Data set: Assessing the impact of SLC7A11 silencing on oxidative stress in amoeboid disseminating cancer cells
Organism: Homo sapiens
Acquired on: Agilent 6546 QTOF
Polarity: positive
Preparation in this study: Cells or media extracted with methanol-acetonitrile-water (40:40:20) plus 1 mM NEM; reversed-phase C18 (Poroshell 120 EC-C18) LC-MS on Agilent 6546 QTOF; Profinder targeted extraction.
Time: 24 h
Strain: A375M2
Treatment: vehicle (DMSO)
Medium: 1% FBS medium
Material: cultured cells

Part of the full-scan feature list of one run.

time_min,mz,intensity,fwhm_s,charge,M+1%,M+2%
10.17,790.886,1.4e4,7,-,-,-
10.17,725.223,1.1e4,4,-,-,-
10.17,1087.332,9.9e3,8,-,-,-
10.17,952.951,8.0e3,6,-,-,-
10.17,725.138,6.5e3,8,-,-,-
10.17,872.162,6.1e3,11,-,-,-
10.19,790.974,1.6e4,7,-,-,-
10.19,869.870,1.5e4,7,-,-,-
10.19,790.880,1.4e4,9,-,-,-
10.19,790.790,1.3e4,8,-,-,-
10.19,966.406,1.3e4,10,3,92,-
10.19,791.153,1.2e4,8,-,-,-
10.19,791.063,1.2e4,8,-,-,-
10.19,790.698,1.2e4,4,-,-,-
10.19,318.162,1.1e4,4,-,-,-
10.19,725.059,1.1e4,6,-,-,-
10.19,725.145,9.9e3,6,-,-,-
10.19,1087.206,9.7e3,10,-,-,-
10.19,583.288,9.0e3,6,-,-,-
10.19,791.247,8.9e3,7,-,-,-
10.19,776.393,8.9e3,5,-,-,-
10.19,608.380,8.4e3,4,-,-,-
10.19,300.214,8.4e3,5,-,-,-
10.19,1086.958,7.8e3,4,2,98,-
10.19,725.394,7.1e3,5,-,-,-
10.19,724.974,6.6e3,7,-,-,-
10.19,869.571,6.1e3,8,-,-,-
10.19,793.067,5.8e3,6,-,-,-
10.19,966.191,5.7e3,6,3,250,-
10.19,790.608,5.6e3,9,-,-,-
10.19,792.878,5.2e3,7,-,-,-
10.19,968.735,5.2e3,4,3,94,-
10.21,869.969,1.8e4,7,-,-,-
10.21,195.111,1.6e4,7,-,-,-
10.21,870.070,1.5e4,8,-,-,-
10.21,869.770,1.5e4,6,-,-,-
10.21,869.664,1.1e4,8,2,110,-
10.21,1087.085,1.0e4,5,-,-,-
10.21,966.299,9.5e3,9,3,106,-
10.21,312.152,9.3e3,4,-,-,-
